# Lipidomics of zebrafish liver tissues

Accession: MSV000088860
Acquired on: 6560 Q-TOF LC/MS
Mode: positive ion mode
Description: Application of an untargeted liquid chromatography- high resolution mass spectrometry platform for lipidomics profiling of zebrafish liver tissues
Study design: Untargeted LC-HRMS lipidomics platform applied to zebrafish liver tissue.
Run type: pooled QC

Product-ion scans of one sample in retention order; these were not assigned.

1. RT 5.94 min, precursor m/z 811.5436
(671.4983,999);
(626.5272,169);
(625.5286,42);
(249.1604,98);
(203.1004,240);
(185.0764,306);
(184.0693,156)

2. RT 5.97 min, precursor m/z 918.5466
(918.5362,999);
(863.0530,232);
(860.4683,159);
(818.5121,43);
(641.5549,336);
(469.1781,75)

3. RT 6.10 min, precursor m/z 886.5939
(886.5947,249);
(805.5612,31);
(804.5472,196);
(184.0741,999);
(86.0950,46)

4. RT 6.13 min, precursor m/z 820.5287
(820.5266,389);
(762.4547,38);
(761.4533,212);
(682.4257,49);
(489.0503,46);
(281.0470,98);
(185.0732,67);
(184.0727,999);
(86.0970,70)

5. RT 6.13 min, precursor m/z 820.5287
(820.5227,999);
(761.4484,91);
(505.0906,128);
(489.0850,63);
(184.0722,301)

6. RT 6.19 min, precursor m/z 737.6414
(597.4863,373);
(313.2727,175);
(239.2367,57);
(184.0734,999);
(171.1188,23);
(157.1018,61);
(109.0995,26)

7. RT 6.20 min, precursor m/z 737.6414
(737.6505,41);
(597.4884,300);
(184.0728,999)

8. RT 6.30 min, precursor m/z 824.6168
(824.6152,999);
(806.5645,187);
(765.4643,124);
(628.2263,179);
(359.0695,118);
(184.0695,250);
(86.0969,246)

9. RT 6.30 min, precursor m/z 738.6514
(738.6492,62);
(597.4846,182);
(326.9620,64);
(313.2664,81);
(207.0345,156);
(185.0750,37);
(184.0743,999);
(111.1148,108);
(98.9843,67)

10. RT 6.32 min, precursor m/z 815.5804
(815.5733,891);
(765.4697,137);
(758.5724,206);
(757.4986,81);
(756.5051,999);
(675.5370,735);
(674.4330,92);
(632.5109,157);
(626.5170,77);
(611.5115,151);
(343.0179,130);
(201.1621,62);
(184.0729,769);
(81.0699,141)

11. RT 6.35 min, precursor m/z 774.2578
(592.5324,34);
(503.1021,25);
(446.1194,36);
(445.1207,133);
(430.0907,31);
(429.0870,346);
(415.0319,59);
(385.2747,62);
(372.1051,55);
(371.0994,287);
(356.0693,100);
(355.0694,433);
(341.0154,185);
(297.0853,98);
(295.0985,20);
(281.0516,255);
(267.0000,48);
(223.0639,26);
(221.0833,113);
(207.0315,52);
(186.0783,118);
(185.0767,119);
(184.0731,999);
(147.0666,77);
(86.0942,56)

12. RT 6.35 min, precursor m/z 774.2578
(774.2509,234);
(768.5585,44);
(763.5761,25);
(716.5527,22);
(695.4711,35);
(682.9980,41);
(668.1794,32);
(633.5258,31);
(592.5229,20);
(520.1266,42);
(519.1381,132);
(446.1186,88);
(445.1177,523);
(429.0894,210);
(385.2716,54);
(372.1034,103);
(371.1003,999);
(356.0742,211);
(355.0694,467);
(342.0189,38);
(341.0200,67);
(298.0849,34);
(297.0800,383);
(281.1040,35);
(281.0526,105);
(223.0616,210);
(199.1518,27);
(184.0736,977);
(147.0629,60);
(105.1129,24);
(104.1067,29);
(86.0946,65)

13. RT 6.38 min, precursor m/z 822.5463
(822.5408,999);
(814.5637,29);
(763.4649,51);
(699.9166,24);
(327.0724,34);
(185.0739,84);
(184.0730,977);
(166.0616,39);
(124.9971,26);
(60.0799,48)

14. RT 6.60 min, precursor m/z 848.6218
(848.6176,999);
(814.2183,21);
(772.1522,16);
(772.0867,16);
(741.1937,11);
(667.1686,15);
(578.1238,14);
(520.3471,17);
(520.1367,35);
(519.1408,38);
(503.1081,23);
(459.1238,11);
(446.1196,35);
(445.1198,183);
(430.0900,39);
(429.0879,130);
(415.0408,10);
(372.1044,142);
(371.1018,393);
(356.9646,10);
(356.0691,28);
(355.0689,162);
(341.0180,32);
(298.0833,18);
(297.0841,28);
(282.0504,26);
(281.0512,107);
(266.9967,26);
(223.0618,10);
(184.0734,293);
(73.0474,10)

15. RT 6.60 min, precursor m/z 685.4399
(685.4381,999);
(670.8864,23);
(565.0750,26);
(542.4139,14);
(536.4412,11);
(490.0579,14);
(445.1182,17);
(431.0901,71);
(430.4351,13);
(430.0880,252);
(429.0861,192);
(401.9834,17);
(388.2933,38);
(387.2888,45);
(357.0652,51);
(356.0690,78);
(355.0667,54);
(343.0160,46);
(342.0140,26);
(341.0146,53);
(297.0966,25);
(282.0560,34);
(281.0503,49);
(222.0851,17);
(221.0830,86);
(215.1790,36);
(177.1641,22);
(148.0637,47);
(147.0665,17);
(73.0469,56)

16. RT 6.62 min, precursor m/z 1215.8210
(834.6020,164);
(763.5108,26);
(702.4194,86);
(701.4089,999);
(553.3705,809)

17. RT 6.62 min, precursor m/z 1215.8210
(859.6096,41);
(809.5905,113);
(786.5505,40);
(701.4061,999);
(586.5215,44);
(554.3828,28);
(553.3677,944)

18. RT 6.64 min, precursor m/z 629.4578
(629.4534,999);
(491.3470,41)

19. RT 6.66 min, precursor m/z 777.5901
(637.5524,54);
(636.5320,35);
(635.5417,65);
(601.5097,33);
(510.2880,32);
(509.2840,29);
(393.8355,33);
(393.2939,165);
(392.2922,90);
(387.2774,136);
(386.2766,690);
(385.2751,345);
(284.0405,68);
(223.0820,86);
(201.1634,88);
(193.1239,70);
(187.1429,52);
(187.0190,69);
(186.0769,325);
(185.0746,323);
(184.0729,999);
(170.1071,114);
(145.1033,62);
(135.0056,40);
(121.0992,59);
(119.0856,42);
(97.0677,39);
(83.0867,81);
(69.0349,140)

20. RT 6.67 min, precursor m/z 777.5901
(759.5490,164);
(636.5472,381);
(509.2912,105);
(494.3338,85);
(394.3028,36);
(393.2980,654);
(392.2934,394);
(386.2763,651);
(386.2489,123);
(385.2731,999);
(354.2864,91);
(308.3033,175);
(227.1764,172);
(221.0825,158);
(201.1279,127);
(184.0701,383);
(97.1003,91);
(97.0630,210)

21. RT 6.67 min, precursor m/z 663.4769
(608.3936,98);
(607.3908,999);
(552.3315,83);
(551.3271,799);
(496.2702,92);
(495.2658,649);
(439.2031,118);
(407.2485,23);
(385.2746,36);
(351.2317,78);
(313.2700,33);
(95.0839,35)

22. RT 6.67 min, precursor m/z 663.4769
(608.3947,134);
(607.5595,40);
(607.3913,999);
(552.3307,130);
(551.3277,424);
(496.2695,114);
(495.2649,208);
(439.1988,111);
(407.2574,89);
(351.2281,75);
(313.2727,59);
(264.2713,84)

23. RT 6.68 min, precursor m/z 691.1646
(691.1564,999);
(608.4540,55);
(434.0835,32);
(433.0838,24);
(417.1968,26);
(402.9823,15);
(360.0726,39);
(358.0710,15);
(346.0121,103);
(345.0142,39);
(344.0086,69);
(343.0223,13);
(298.1072,24);
(297.0981,30);
(283.0493,28);
(225.0766,43);
(224.0788,17);
(223.0811,51);
(221.0865,24);
(75.0496,39);
(73.0483,28)

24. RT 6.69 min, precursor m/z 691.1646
(691.1553,999);
(434.0762,43);
(433.0892,46);
(361.0590,20);
(344.0102,29);
(223.0653,11);
(221.0822,34);
(125.1339,43)

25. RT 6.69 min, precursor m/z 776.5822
(733.5065,43);
(635.5408,56);
(579.5223,39);
(551.3264,50);
(467.3378,28);
(459.3064,93);
(393.2969,88);
(392.2921,393);
(387.2833,43);
(386.2752,134);
(385.2736,901);
(354.2802,94);
(307.3018,61);
(289.9938,65);
(215.1468,26);
(189.1650,61);
(187.1140,29);
(186.0788,135);
(185.0759,471);
(184.0731,999);
(159.1176,156);
(143.0826,81);
(135.1160,42);
(133.0993,157);
(131.0827,86);
(109.0995,93);
(69.0345,21)

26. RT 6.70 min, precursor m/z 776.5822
(709.5144,48);
(664.4908,27);
(636.2512,33);
(635.5334,105);
(625.0718,24);
(617.5242,57);
(579.5386,27);
(508.2815,136);
(403.0255,58);
(392.2920,569);
(386.2751,53);
(385.2732,999);
(385.1487,30);
(313.2711,39);
(307.3042,20);
(294.3177,119);
(283.2601,46);
(235.2410,49);
(193.1001,51);
(185.0779,113);
(184.0719,236);
(121.0994,47);
(71.0854,29)

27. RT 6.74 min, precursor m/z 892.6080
(892.6107,74);
(811.5988,281);
(810.5961,999);
(751.5797,45);
(751.5201,104);
(713.1004,37);
(628.5331,22);
(627.5215,83);
(625.0435,28);
(580.8201,48);
(185.0805,88);
(146.9825,36)

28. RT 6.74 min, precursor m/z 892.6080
(892.6031,999);
(811.6017,155);
(810.5984,756);
(751.5220,183);
(710.2239,54);
(628.5368,41);
(627.5226,31);
(577.1266,29);
(310.1224,37);
(282.9919,91);
(184.0707,100)

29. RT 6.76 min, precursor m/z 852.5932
(852.5887,999);
(794.5181,111);
(793.5092,408);
(669.5138,32);
(606.9531,136);
(597.1124,25);
(283.2018,97);
(184.0740,33);
(179.9819,116);
(162.9540,109)

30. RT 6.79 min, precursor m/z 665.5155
(665.5129,999);
(608.3758,19)

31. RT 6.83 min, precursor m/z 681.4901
(681.4851,999);
(489.3078,19)

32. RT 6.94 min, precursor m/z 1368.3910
(1037.2710,29);
(835.6630,30);
(799.1825,25);
(652.1541,22);
(578.1249,39);
(577.1346,53);
(519.1370,68);
(504.0973,23);
(503.1071,306);
(446.1171,87);
(445.1205,573);
(430.0887,139);
(429.0885,764);
(415.0433,45);
(400.9871,32);
(372.1021,28);
(371.1015,999);
(371.0574,37);
(369.1281,69);
(356.0673,77);
(355.0702,893);
(341.0161,218);
(324.9833,21);
(297.0805,59);
(295.1042,130);
(281.0515,207);
(223.0607,29);
(221.0850,311)

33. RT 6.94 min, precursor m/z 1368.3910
(1111.2798,87);
(963.2416,26);
(817.2814,59);
(577.5339,36);
(519.1399,78);
(504.1017,34);
(503.1110,356);
(446.1212,192);
(445.1197,493);
(430.0912,31);
(429.0876,527);
(415.0319,21);
(372.0994,114);
(371.0993,627);
(369.1232,128);
(355.7588,22);
(355.0710,999);
(341.0113,50);
(295.0991,26);
(281.0504,281);
(266.9967,39);
(221.0863,117)

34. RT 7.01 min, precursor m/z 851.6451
(851.6443,999);
(837.6679,30);
(793.5745,71);
(792.5638,404);
(777.6027,118);
(728.5278,56);
(672.2686,89);
(669.6173,47);
(507.4022,99);
(463.1396,93);
(401.0146,151);
(239.1637,201);
(221.0858,156);
(184.0732,420)

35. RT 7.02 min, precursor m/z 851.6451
(851.6415,999);
(793.5629,59);
(792.5529,82);
(781.7040,39);
(701.1251,54);
(577.5170,23);
(268.9942,45);
(184.0750,149);
(86.0981,19)

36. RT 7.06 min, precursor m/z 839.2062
(780.5827,339);
(779.6094,566);
(779.5547,673);
(778.5991,218);
(659.6238,58);
(658.6104,105);
(656.5560,109);
(655.6155,74);
(655.5660,165);
(633.5798,108);
(585.4528,57);
(561.4498,181);
(507.0985,209);
(499.3405,479);
(495.0367,205);
(494.0564,232);
(435.0797,54);
(360.0644,125);
(359.0627,131);
(358.0680,651);
(356.0707,164);
(343.0105,332);
(342.0191,116);
(284.0512,908);
(283.0449,155);
(282.0497,93);
(257.2271,67);
(224.0786,486);
(221.0864,174);
(184.0729,999);
(146.9822,251);
(86.0957,239)

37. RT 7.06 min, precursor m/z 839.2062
(839.2071,999);
(780.5687,159);
(735.5856,33);
(659.6091,36);
(658.6098,27);
(642.6198,27);
(634.5860,46);
(583.4291,45);
(582.1211,40);
(508.1150,43);
(480.4431,89);
(361.0692,40);
(360.0686,42);
(355.0723,63);
(343.0194,66);
(298.0969,96);
(285.0582,45);
(283.0497,26);
(227.0865,59);
(223.0827,52);
(184.0735,78);
(146.9819,90);
(124.9996,89)

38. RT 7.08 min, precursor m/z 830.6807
(814.0446,47);
(771.4948,39);
(699.3095,37);
(668.6567,173);
(650.6503,56);
(642.6053,35);
(632.6277,65);
(632.3109,22);
(578.3082,23);
(575.4957,27);
(563.0715,50);
(490.0905,28);
(475.0426,29);
(447.3800,34);
(427.3057,53);
(415.0275,39);
(355.0687,68);
(341.0179,70);
(281.0475,124);
(266.9974,44);
(226.1440,52);
(185.0764,59);
(184.0736,999);
(179.9845,31);
(123.1179,97);
(121.0496,25);
(86.0971,25);
(73.0456,71);
(60.0448,30)

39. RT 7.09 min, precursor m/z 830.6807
(823.6675,52);
(778.5807,48);
(669.6649,191);
(668.6545,751);
(650.6321,123);
(632.6179,51);
(549.4813,148);
(539.4128,109);
(371.0970,82);
(184.0721,999);
(147.0656,72)

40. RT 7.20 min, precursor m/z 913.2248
(895.7472,428);
(878.7362,258);
(877.7282,667);
(639.4944,386);
(621.4893,236);
(618.4990,291);
(617.5052,326);
(616.5026,390);
(615.5017,661);
(614.4839,408);
(599.5038,377);
(573.4887,323);
(547.4703,348);
(541.4583,336);
(435.0776,474);
(432.0827,999);
(431.0840,260);
(402.9816,748);
(397.1170,295);
(359.0650,434);
(357.0641,615);
(345.0111,269);
(343.0102,577);
(298.1021,206);
(297.1073,280);
(287.0436,231);
(286.2215,222);
(280.2328,224);
(263.2667,228);
(233.2287,370);
(223.0806,237);
(201.1620,409);
(148.0658,514);
(109.1005,679);
(98.1046,806);
(85.0632,186)
